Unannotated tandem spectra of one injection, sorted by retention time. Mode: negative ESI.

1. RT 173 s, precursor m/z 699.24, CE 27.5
# Peak m/z  RA [%]
383.24  100
340.89  77
443.03  31
682.08  17
280.99  12
681.08  12
442.24  8
221.11  7
262.83  6
255.04  5
537.14  4
654.14  3
683.08  3
287.33  3
322.99  3
680.27  3
529.18  3
658.45  3
627.26  3
659.57  3
351.26  2
241.07  2

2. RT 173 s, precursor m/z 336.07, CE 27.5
# Peak m/z  RA [%]
256.10  100
257.06  15
317.99  1

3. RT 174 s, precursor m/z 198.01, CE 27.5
# Peak m/z  RA [%]
180.96  100
71.98  1

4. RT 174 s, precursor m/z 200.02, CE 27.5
# Peak m/z  RA [%]
182.96  100
181.93  32
71.97  2

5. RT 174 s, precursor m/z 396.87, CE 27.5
# Peak m/z  RA [%]
198.08  100
181.06  2

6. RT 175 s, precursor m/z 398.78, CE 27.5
# Peak m/z  RA [%]
197.98  100
199.03  84
200.09  8
182.05  2
181.16  1

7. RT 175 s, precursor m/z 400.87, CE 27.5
# Peak m/z  RA [%]
200.06  100
197.98  89
200.95  83
199.01  71
383.15  10
192.01  7
382.19  6
207.09  4
272.26  3
384.20  2
190.11  1
181.05  1
183.96  1
183.01  1

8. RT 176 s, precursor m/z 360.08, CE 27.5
# Peak m/z  RA [%]
269.97  100
312.05  54
198.11  24
300.07  5
342.04  4
240.11  2
282.13  2

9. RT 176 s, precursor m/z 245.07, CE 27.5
# Peak m/z  RA [%]
201.18  100

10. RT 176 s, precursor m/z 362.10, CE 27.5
# Peak m/z  RA [%]
271.99  100
314.08  58
271.02  50
313.09  33
200.06  24
270.19  20
199.07  7
302.12  7
197.97  5
344.07  5
312.08  4
343.01  3
301.00  3
284.12  2
242.07  2
326.03  1

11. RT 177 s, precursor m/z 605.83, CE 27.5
# Peak m/z  RA [%]
360.07  100
270.04  13
198.04  12
312.11  6
574.93  5
180.94  1

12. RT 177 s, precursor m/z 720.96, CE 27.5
# Peak m/z  RA [%]
360.08  100
269.98  24
312.13  10
294.07  3
341.96  1
300.05  1

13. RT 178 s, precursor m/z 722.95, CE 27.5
# Peak m/z  RA [%]
360.07  100
361.01  32
269.95  23
312.09  8
710.09  7
271.03  6
313.18  3
294.14  2
300.10  2
341.89  1
362.18  1
240.04  1

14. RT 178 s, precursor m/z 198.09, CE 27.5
# Peak m/z  RA [%]
180.91  100
181.96  7
165.06  5
71.91  2
153.06  2
153.90  1

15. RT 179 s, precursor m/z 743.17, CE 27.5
# Peak m/z  RA [%]
652.96  100
581.10  31
563.15  18
654.16  11
582.20  6
359.91  6
491.04  6
291.97  3
269.97  3
419.14  2
623.23  1
725.13  1
634.91  1
564.23  1

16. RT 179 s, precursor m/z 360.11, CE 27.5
# Peak m/z  RA [%]
269.97  100
312.11  38
198.06  23
324.00  8
341.94  8
300.06  5
282.17  2
240.13  2
280.05  1

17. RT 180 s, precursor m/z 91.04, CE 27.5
# Peak m/z  RA [%]
90.93  100
70.90  7
58.96  6
88.93  3

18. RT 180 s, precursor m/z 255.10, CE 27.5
# Peak m/z  RA [%]
240.04  100
211.96  33
241.17  14
255.05  9
213.03  4

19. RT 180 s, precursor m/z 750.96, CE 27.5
# Peak m/z  RA [%]
375.19  100
255.09  38
631.03  2
211.98  1

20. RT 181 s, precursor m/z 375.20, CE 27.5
# Peak m/z  RA [%]
255.10  100
241.04  3
256.15  2
257.18  1

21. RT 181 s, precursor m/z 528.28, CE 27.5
# Peak m/z  RA [%]
366.08  100
334.17  31
367.16  17
335.25  8
390.15  7
408.00  2
348.12  2
316.16  2
496.30  2
438.35  2
258.23  1
346.25  1
347.45  1
302.10  1
391.30  1
275.17  1
510.22  1

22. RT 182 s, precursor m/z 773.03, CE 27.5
# Peak m/z  RA [%]
653.05  100
397.18  24
533.28  16
457.19  12
655.40  4
535.28  3
639.04  3
753.43  3
755.33  2
542.39  2
712.08  2
494.32  1
713.18  1
754.30  1
543.51  1
396.25  1

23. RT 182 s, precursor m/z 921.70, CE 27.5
# Peak m/z  RA [%]
889.84  100
810.22  94
900.76  71
884.10  47
897.99  40
890.86  40
911.96  39
891.67  34
903.10  34
801.17  31
903.98  29
775.84  27
545.30  26
877.17  26
819.00  26
911.00  25
547.39  25
698.07  24
754.84  24
846.74  23
815.35  22
899.70  21

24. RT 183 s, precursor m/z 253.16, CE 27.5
# Peak m/z  RA [%]
131.03  100
209.08  49
235.16  21
177.95  13
73.95  7
210.17  7
112.90  4
132.06  4
211.13  3
179.10  3
87.03  2
243.46  2
220.91  2
236.85  2
208.20  2
133.95  2
120.96  2
96.90  1
253.51  1
212.29  1
183.10  1
153.09  1

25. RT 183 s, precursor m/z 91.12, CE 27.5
# Peak m/z  RA [%]
91.00  100
70.98  8
58.97  4
88.87  2

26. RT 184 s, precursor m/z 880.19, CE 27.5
# Peak m/z  RA [%]
858.20  100
836.19  24
859.13  17
843.19  13
865.63  13
864.98  10
837.10  7
849.26  4
844.02  3
821.17  2
866.43  2
850.00  2
814.20  2
862.14  2
807.04  1
821.99  1
827.24  1

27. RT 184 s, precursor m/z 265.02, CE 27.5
# Peak m/z  RA [%]
193.94  100
205.93  13
194.99  9
223.12  4
151.96  3
237.13  3
207.10  2
231.05  1
264.94  1
222.37  1
160.12  1

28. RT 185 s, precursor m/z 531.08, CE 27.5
# Peak m/z  RA [%]
265.01  100

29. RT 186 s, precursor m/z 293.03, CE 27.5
# Peak m/z  RA [%]
249.06  100
250.11  11
213.06  1

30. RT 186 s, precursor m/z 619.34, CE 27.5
# Peak m/z  RA [%]
575.42  100
504.25  47
576.47  37
226.14  25
505.42  24
601.23  21
409.36  17
211.14  14
208.18  12
448.32  11
602.48  10
339.99  10
584.01  8
454.23  7
365.09  5
357.26  5
335.36  5
264.31  5
301.08  4
599.98  4
293.19  4
506.36  4

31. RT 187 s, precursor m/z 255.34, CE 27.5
# Peak m/z  RA [%]
224.07  100
237.08  39
236.18  33
255.27  28
211.29  20
210.05  12
212.25  10
191.97  8
222.96  8
196.21  6
240.22  6
228.21  6
179.17  5
165.32  5
112.93  4
214.96  4
194.04  4
193.03  3
225.40  3
163.09  3
218.75  3
126.29  3

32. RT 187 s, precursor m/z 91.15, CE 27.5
# Peak m/z  RA [%]
90.94  100
70.99  7
58.99  6
89.07  3

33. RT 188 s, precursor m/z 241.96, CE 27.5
# Peak m/z  RA [%]
224.92  100

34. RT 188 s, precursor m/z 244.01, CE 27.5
# Peak m/z  RA [%]
227.00  100
225.93  7
227.91  1

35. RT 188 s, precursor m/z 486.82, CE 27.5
# Peak m/z  RA [%]
242.01  100
243.93  80
243.12  15
225.00  7
227.02  5

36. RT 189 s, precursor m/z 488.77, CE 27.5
# Peak m/z  RA [%]
244.02  100
243.01  48
245.04  46
241.98  46
226.91  6
225.91  2
224.98  2
408.12  2
228.01  2

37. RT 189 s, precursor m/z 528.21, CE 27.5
# Peak m/z  RA [%]
366.15  100
334.17  29
367.21  14
508.84  9
335.10  5
510.08  4
300.24  3
390.12  3
348.18  2
453.25  1
358.29  1
244.00  1
511.04  1
496.30  1
258.21  1

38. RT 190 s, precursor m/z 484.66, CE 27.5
# Peak m/z  RA [%]
241.92  100
224.97  5
468.30  1
441.27  1

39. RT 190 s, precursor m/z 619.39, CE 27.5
# Peak m/z  RA [%]
575.32  100
576.35  34
504.37  29
226.10  26
208.04  21
211.00  18
601.14  13
375.26  11
409.21  10
264.22  6
600.20  5
505.44  5
373.36  5
591.08  4
598.66  4
607.75  4
376.15  4
227.17  4
531.83  3
410.40  3
265.37  3
310.07  3

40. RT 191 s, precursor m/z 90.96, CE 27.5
# Peak m/z  RA [%]
91.00  100
71.02  9
58.91  6
88.87  5

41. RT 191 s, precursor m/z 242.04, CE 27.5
# Peak m/z  RA [%]
224.91  100
225.98  8
223.18  1

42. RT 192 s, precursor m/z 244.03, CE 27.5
# Peak m/z  RA [%]
226.89  100
226.25  19
227.88  9
225.28  7
198.89  5
200.07  3
181.09  2
230.09  1

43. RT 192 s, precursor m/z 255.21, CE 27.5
# Peak m/z  RA [%]
211.05  100
240.14  58
237.03  42
255.15  19
212.11  19
192.22  14
238.78  13
228.10  13
168.23  12
88.90  11
235.98  10
193.11  10
223.79  9
149.04  8
213.10  7
122.89  7
226.17  7
226.97  5
228.90  4
171.15  4
187.25  4
196.21  4

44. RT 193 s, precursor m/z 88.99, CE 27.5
# Peak m/z  RA [%]
89.00  100
71.05  1

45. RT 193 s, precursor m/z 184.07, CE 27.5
# Peak m/z  RA [%]
165.00  100
139.10  90
88.92  48
139.97  23
165.92  18
109.03  15
141.05  15
154.94  14
125.05  11
68.90  10
111.08  9
72.89  7
137.17  7
184.19  7
147.16  6
101.00  6
110.13  6
132.98  6
121.06  5
155.93  5
149.12  5
93.00  5

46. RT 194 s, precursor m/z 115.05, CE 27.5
# Peak m/z  RA [%]
115.04  100
70.99  5
96.99  2

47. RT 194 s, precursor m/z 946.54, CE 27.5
# Peak m/z  RA [%]
916.46  100
917.51  44
928.37  27
482.29  20
929.45  13
898.42  9
483.41  7
915.28  5
923.27  5
924.83  4
899.45  4
913.39  3
901.17  3
927.03  3
869.51  3
887.49  3
876.09  2
902.69  2
824.45  2
914.15  1
826.17  1
904.92  1

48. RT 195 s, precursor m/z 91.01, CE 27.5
# Peak m/z  RA [%]
90.91  100
70.93  8
59.07  6
88.92  3

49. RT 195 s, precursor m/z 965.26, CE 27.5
# Peak m/z  RA [%]
950.61  100
949.94  62
941.21  30
941.96  16
948.01  4
951.47  3
947.14  2
942.61  2
920.17  2
933.99  2
956.09  2
919.39  1
842.31  1
891.48  1
854.01  1

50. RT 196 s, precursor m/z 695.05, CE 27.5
# Peak m/z  RA [%]
679.38  100
668.47  23
675.00  19
675.61  18
683.93  17
680.16  15
633.31  9
663.79  7
681.78  6
339.02  5
676.74  5
677.54  4
670.50  4
483.93  4
652.06  4
665.24  4
478.04  3
684.69  3
671.66  3
632.21  2
682.71  2
337.18  2

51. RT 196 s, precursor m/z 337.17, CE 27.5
# Peak m/z  RA [%]
293.06  100
294.05  15

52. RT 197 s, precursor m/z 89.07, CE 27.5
# Peak m/z  RA [%]
88.83  100
58.91  1
71.03  1

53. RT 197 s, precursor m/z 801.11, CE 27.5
# Peak m/z  RA [%]
690.05  100
690.96  10
668.12  2
601.89  1
681.02  1

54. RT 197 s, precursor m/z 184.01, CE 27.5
# Peak m/z  RA [%]
164.90  100
139.00  93
88.95  54
166.01  14
93.07  13
140.07  13
151.08  11
101.11  10
125.09  10
108.96  9
113.16  9
120.96  8
153.08  8
68.90  7
137.07  7
155.51  7
184.12  6
167.10  5
111.11  5
110.08  5
170.12  5
94.07  5

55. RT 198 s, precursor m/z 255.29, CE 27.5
# Peak m/z  RA [%]
237.11  100
240.02  43
211.13  30
255.12  29
238.21  23
226.09  20
227.09  20
191.98  14
169.21  14
210.14  14
236.48  12
228.13  12
183.09  12
212.12  11
159.06  9
74.05  8
180.12  8
193.19  7
222.09  7
194.26  7
96.90  7
213.04  7

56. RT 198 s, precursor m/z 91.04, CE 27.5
# Peak m/z  RA [%]
90.95  100
70.93  8
58.97  6
88.87  4

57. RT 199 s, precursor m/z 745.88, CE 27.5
# Peak m/z  RA [%]
730.22  100
734.76  42
726.23  28
733.00  25
725.59  18
728.23  16
709.15  11
699.98  11
722.10  10
723.23  10
732.35  10
731.11  9
628.12  9
645.31  9
726.88  8
624.68  7
651.69  7
636.96  6
702.10  6
718.17  6
407.21  5
717.45  4

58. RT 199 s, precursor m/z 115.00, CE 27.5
# Peak m/z  RA [%]
114.93  100
70.96  3
59.15  1
96.95  1

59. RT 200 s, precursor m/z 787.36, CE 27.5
# Peak m/z  RA [%]
775.24  100
743.09  88
769.83  26
776.01  22
769.12  9
694.97  6
778.00  5
737.39  5
563.43  4
741.60  4
706.44  4
756.73  4
740.57  3
773.72  3
770.72  3
743.96  3
727.88  3
771.52  2
766.14  2
757.49  2
626.41  2
504.34  2

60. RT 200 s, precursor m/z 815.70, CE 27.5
# Peak m/z  RA [%]
798.55  100
797.78  80
806.50  57
708.04  11
699.00  6
708.99  4
591.86  3
800.87  3
747.95  2
789.47  2
729.27  2
796.17  2
784.11  2
428.35  2
757.82  2
699.72  2
757.01  1
799.63  1
703.48  1
807.62  1
690.88  1
704.95  1

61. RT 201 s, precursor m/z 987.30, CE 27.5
# Peak m/z  RA [%]
968.79  100
969.54  52
970.20  24
977.72  22
905.07  14
896.25  12
865.29  9
940.40  8
949.52  6
896.98  6
956.00  6
866.10  6
913.59  5
876.90  5
905.74  4
963.90  4
926.53  3
914.71  3
972.86  3
887.06  3
942.42  2
873.15  2

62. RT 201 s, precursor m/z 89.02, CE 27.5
# Peak m/z  RA [%]
88.92  100

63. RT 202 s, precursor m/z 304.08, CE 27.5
# Peak m/z  RA [%]
260.20  100
173.17  3
99.00  3
226.02  2
184.14  2
120.82  1

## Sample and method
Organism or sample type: Rattus norvegicus
MS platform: Thermo Q Exactive Orbitrap
Sample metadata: method: negative mode, reversed phase C18-PFP; material: brain tissue; chromatography: Reversed phase; ACE Excel 2 C18-PFP (100 x 2.1mm, 2um)
Data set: Cocaine administration and withdrawal
